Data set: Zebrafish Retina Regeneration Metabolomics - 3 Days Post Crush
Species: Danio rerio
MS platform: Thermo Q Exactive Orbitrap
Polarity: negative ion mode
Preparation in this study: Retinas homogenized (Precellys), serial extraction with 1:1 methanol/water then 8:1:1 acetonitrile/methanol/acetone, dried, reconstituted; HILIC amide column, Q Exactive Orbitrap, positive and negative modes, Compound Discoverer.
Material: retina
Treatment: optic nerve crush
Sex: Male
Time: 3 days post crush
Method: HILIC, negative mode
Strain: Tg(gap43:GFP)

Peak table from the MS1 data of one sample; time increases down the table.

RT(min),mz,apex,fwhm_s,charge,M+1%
7.55,216.909,1.1e6,3,-,-
7.55,216.919,6.3e5,4,-,-
7.55,460.019,3.5e5,4,-,-
7.57,195.927,1.5e6,4,-,-
7.57,196.931,1.4e6,4,-,-
7.57,176.916,9.4e5,4,-,-
7.57,259.840,6.4e5,4,-,-
7.57,294.863,4.7e5,6,-,-
7.57,197.885,3.5e5,6,-,-
7.57,314.897,3.2e5,4,-,-
7.57,195.931,2.8e5,4,-,-
7.57,79.956,1.8e5,4,-,-
7.57,178.963,1.8e5,4,-,-
7.57,175.936,1.7e5,5,-,-
7.57,301.024,1.5e5,5,-,-
7.57,198.881,1.5e5,4,-,-
7.57,276.852,1.4e5,5,-,-
7.57,353.900,1.3e5,5,-,-
7.57,334.871,1.2e5,5,-,-
7.57,378.973,1.1e5,4,-,-
7.58,254.904,1.2e6,7,-,-
7.58,272.915,5.0e5,7,-,-
7.58,306.998,3.5e5,7,-,-
7.58,304.983,3.1e5,6,-,-
7.58,259.014,1.8e5,5,-,-
7.58,236.893,1.8e5,7,-,-
7.58,270.926,1.7e5,9,-,-
7.58,252.943,1.1e5,10,-,-
7.60,565.049,1.7e6,6,1,17
7.60,387.001,1.1e6,6,1,6
7.60,406.067,9.7e5,12,1,11
7.60,418.031,3.0e5,8,-,-
7.60,217.083,3.0e5,5,-,-
7.60,268.974,3.0e5,9,-,-
7.60,196.941,1.9e5,7,-,-
7.60,252.915,1.7e5,8,-,-
7.60,247.094,1.3e5,9,-,-
7.62,135.029,1.2e6,4,-,-
7.64,292.924,2.1e6,12,-,-
7.64,445.054,1.8e6,5,1,15
7.64,358.949,1.4e6,20,-,-
7.64,178.884,1.4e6,19,-,-
7.64,454.977,5.7e5,12,-,-
7.64,261.027,3.0e5,23,-,-
7.64,549.064,2.4e5,13,-,-
7.64,326.990,1.4e5,14,-,-
7.65,387.011,1.3e6,12,1,8
7.65,288.997,9.1e5,16,1,7
7.65,519.053,7.6e5,18,1,14
7.65,388.959,4.3e5,10,-,-
7.65,268.984,2.2e5,16,-,-
7.65,179.884,1.4e5,22,-,-
7.65,183.934,1.3e5,62,-,-
7.65,456.926,1.3e5,10,-,-
7.65,229.083,1.3e5,4,-,-
7.65,496.934,1.1e5,13,-,-
7.67,334.880,7.4e5,10,-,-
7.67,304.068,6.1e5,5,-,-
7.67,286.057,2.9e5,4,-,-
7.67,208.962,2.7e5,18,-,-
7.67,476.959,2.4e5,18,-,-
7.67,394.847,1.9e5,12,-,-
7.67,446.978,1.4e5,10,-,-
7.67,402.046,1.2e5,6,-,-
7.67,210.034,1.0e5,42,-,-
7.69,322.045,5.3e5,22,1,11
7.69,416.967,4.8e5,19,-,-
7.69,236.024,4.3e5,12,-,-
7.69,192.023,4.2e5,69,-,-
7.69,307.008,3.5e5,17,-,-
7.69,255.913,1.8e5,14,-,-
7.69,352.891,1.7e5,13,-,-
7.69,272.878,1.5e5,20,-,-
7.69,156.998,1.4e5,4,-,-
7.69,332.891,1.3e5,14,-,-
7.69,574.937,1.2e5,16,-,-
7.71,236.903,5.8e5,15,-,-
7.71,275.873,4.4e5,22,-,-
7.71,352.850,4.2e5,22,-,-
7.71,175.946,4.2e5,31,-,-
7.71,301.034,2.1e5,22,-,-
7.71,245.007,1.7e5,22,-,-
7.71,176.951,1.3e5,28,-,-
7.71,78.957,1.1e5,15,-,-
7.72,209.030,1.3e6,69,-,-
7.72,136.107,1.0e6,18,-,-
7.72,314.881,7.5e5,18,-,-
7.72,336.017,4.0e5,17,-,-
7.72,272.925,1.9e5,17,-,-
7.72,274.105,1.6e5,6,-,-
7.72,420.022,1.2e5,15,-,-
7.72,377.035,1.0e5,4,-,-
7.74,154.974,6.8e5,16,-,-
7.74,406.076,6.0e5,21,1,14
7.74,336.888,2.6e5,31,-,-
7.76,230.007,5.9e5,25,-,-
7.76,176.943,2.6e5,34,-,-
7.76,451.051,1.8e5,20,-,-
7.76,268.930,1.2e5,18,-,-
7.77,203.067,7.4e5,6,1,7
7.77,233.078,4.7e5,7,-,-
7.77,174.040,3.9e5,46,-,-
7.77,260.089,3.2e5,8,-,-
7.77,436.926,1.1e5,20,-,-
7.79,319.044,3.3e5,17,-,-
7.79,568.130,2.5e5,19,1,22
7.79,341.026,2.0e5,27,-,-
7.79,392.061,1.5e5,19,-,-
7.79,342.990,1.3e5,20,-,-
7.79,265.043,1.3e5,15,-,-
7.79,256.911,1.0e5,14,-,-
7.81,665.217,7.6e5,8,1,28
7.81,337.001,5.2e5,23,-,-
7.81,221.030,1.2e5,99,-,-
7.81,359.948,1.2e5,22,-,-
7.81,193.024,1.1e5,52,-,-
7.83,378.982,3.3e5,25,-,-
7.83,199.001,1.3e5,17,-,-
7.83,171.029,1.3e5,15,-,-
7.84,189.051,1.0e6,6,1,6
7.84,219.062,8.4e5,7,1,9
7.84,763.194,7.8e5,6,1,20
7.84,925.247,1.1e5,6,-,-
7.86,725.238,5.7e5,5,1,39
7.86,300.050,2.6e5,22,-,-
7.86,267.073,1.5e5,36,-,-
7.88,111.008,5.0e5,85,-,-
7.88,290.946,2.1e5,30,-,-
7.88,354.062,1.9e5,5,-,-
7.90,308.099,1.8e6,48,1,13
7.90,171.029,1.3e5,4,-,-
7.90,253.924,1.2e5,29,-,-
7.91,252.925,1.1e6,34,-,-
7.91,217.854,9.8e5,59,1,7
7.91,207.015,6.9e5,37,1,8
7.91,234.914,5.6e5,28,-,-
7.91,214.859,4.0e5,59,-,-
7.91,246.073,2.2e5,8,-,-
7.91,130.022,2.0e5,57,-,-
7.93,101.023,5.1e5,14,-,-
7.93,294.832,3.8e5,40,-,-
7.93,188.962,2.6e5,31,-,-
7.93,228.945,2.1e5,34,-,-
7.93,198.983,1.6e5,36,-,-
7.95,115.920,2.0e5,40,-,-
7.95,330.902,1.9e5,24,-,-
7.95,312.892,1.7e5,25,-,-
7.95,247.971,1.2e5,22,-,-
7.95,270.935,1.2e5,23,-,-
7.97,275.089,2.1e6,5,1,11
7.97,101.060,1.2e6,9,-,-
7.97,136.032,1.5e5,73,-,-
7.97,171.029,1.4e5,4,-,-
8.00,195.906,1.5e6,67,1,10
8.00,133.033,6.3e5,23,-,-
8.00,163.024,5.2e5,84,-,-
8.00,192.911,4.8e5,69,-,-
8.00,101.023,4.5e5,6,-,-
8.00,196.902,2.6e5,71,-,-
8.00,218.852,2.1e5,59,-,-
8.00,88.039,1.8e5,49,-,-
8.00,196.904,1.8e5,63,-,-
8.00,85.028,1.5e5,71,-,-
8.00,295.832,1.2e5,39,-,-
8.02,261.073,2.0e6,5,1,9
8.02,604.071,3.0e5,5,-,-
8.02,246.956,2.1e5,30,-,-
8.02,231.956,1.2e5,27,-,-
8.04,418.040,1.7e5,32,-,-
8.04,494.129,1.6e5,4,-,-
8.04,132.027,1.2e5,16,-,-
8.05,325.021,1.2e5,12,-,-
8.07,230.530,9.2e5,10,2,14
8.07,87.008,4.5e5,102,-,-
8.07,249.026,2.3e5,16,-,-
8.07,462.068,1.3e5,9,-,-
8.07,298.932,1.1e5,36,-,-
8.07,347.003,1.1e5,8,-,-
8.09,101.023,4.6e5,5,-,-
8.09,419.989,3.4e5,18,-,-
8.09,495.102,2.5e5,5,2,38
8.09,302.982,1.1e5,47,-,-
8.11,148.033,7.4e5,58,-,-
8.11,149.033,1.5e5,50,-,-
8.11,134.034,1.4e5,41,-,-
8.12,219.175,1.7e6,162,-,-
8.12,275.126,4.3e5,10,1,14
8.12,607.061,1.8e5,6,-,-
8.12,338.067,1.8e5,6,-,-
8.12,252.040,1.2e5,39,-,-
8.12,569.104,1.0e5,5,-,-
8.12,144.029,1.0e5,87,-,-
8.14,547.123,1.2e6,5,1,17
8.14,487.101,4.0e5,5,-,-
8.14,585.078,1.8e5,5,-,-
8.14,261.110,1.1e5,9,-,-
8.16,136.107,9.4e5,9,-,-
8.16,273.002,1.8e5,8,-,-
8.18,240.052,4.3e5,20,1,13
8.19,247.058,3.3e5,10,-,-
